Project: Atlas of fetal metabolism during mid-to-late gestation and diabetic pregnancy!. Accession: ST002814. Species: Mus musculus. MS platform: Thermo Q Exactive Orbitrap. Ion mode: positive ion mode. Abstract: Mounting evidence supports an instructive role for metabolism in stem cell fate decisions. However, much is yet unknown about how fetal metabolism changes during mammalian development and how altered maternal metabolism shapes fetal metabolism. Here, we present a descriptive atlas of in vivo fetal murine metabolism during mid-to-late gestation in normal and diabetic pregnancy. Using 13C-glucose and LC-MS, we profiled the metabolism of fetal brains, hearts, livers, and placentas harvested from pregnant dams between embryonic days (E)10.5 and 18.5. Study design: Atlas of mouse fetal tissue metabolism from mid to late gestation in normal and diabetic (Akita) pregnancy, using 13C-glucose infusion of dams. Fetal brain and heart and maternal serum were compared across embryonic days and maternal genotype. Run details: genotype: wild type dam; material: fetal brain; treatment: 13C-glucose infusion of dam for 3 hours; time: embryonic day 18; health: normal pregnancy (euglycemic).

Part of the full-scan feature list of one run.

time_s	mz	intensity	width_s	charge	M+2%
1267	321.911	7.0e3	156	-	-
1267	155.990	6.8e3	142	-	-
1267	218.984	6.8e3	149	-	-
1267	422.862	6.2e3	146	-	-
1267	332.052	5.4e3	97	-	-
1267	116.002	4.9e3	17	-	-
1267	199.132	4.4e3	24	-	-
1267	280.262	4.4e3	73	-	-
1267	205.118	4.2e3	28	-	-
1267	94.065	4.2e3	31	-	-
1270	140.971	3.4e4	160	-	-
1270	212.075	1.8e4	28	-	-
1270	212.119	1.5e4	21	-	-
1274	198.000	3.0e4	186	-	-
1274	335.157	4.6e3	63	-	-
1274	227.163	4.3e3	59	-	-
1277	274.943	1.4e4	166	-	-
1277	96.957	1.4e4	160	-	-
1277	184.961	1.1e4	156	-	-
1277	102.013	7.4e3	173	-	-
1277	82.014	7.3e3	153	-	-
1277	274.958	6.7e3	142	-	-
1277	169.085	6.7e3	187	-	-
1277	89.071	6.0e3	197	-	-
1277	206.138	5.6e3	125	-	-
1277	189.122	4.8e3	87	-	-
1277	133.086	4.4e3	14	-	-
1281	167.046	9.5e3	208	-	-
1281	216.047	7.2e3	146	-	-
1281	165.070	7.1e3	153	-	-
1281	214.939	5.5e3	132	-	-
1281	125.096	5.4e3	77	-	-
1284	219.982	3.6e4	170	-	-
1284	296.925	2.5e4	166	-	-
1284	215.973	2.0e4	153	-	-
1284	250.932	7.9e3	149	-	-
1284	112.076	5.2e3	173	-	-
1284	147.101	5.0e3	163	-	-
1284	125.019	4.8e3	21	-	-
1288	218.182	1.7e4	220	-	-
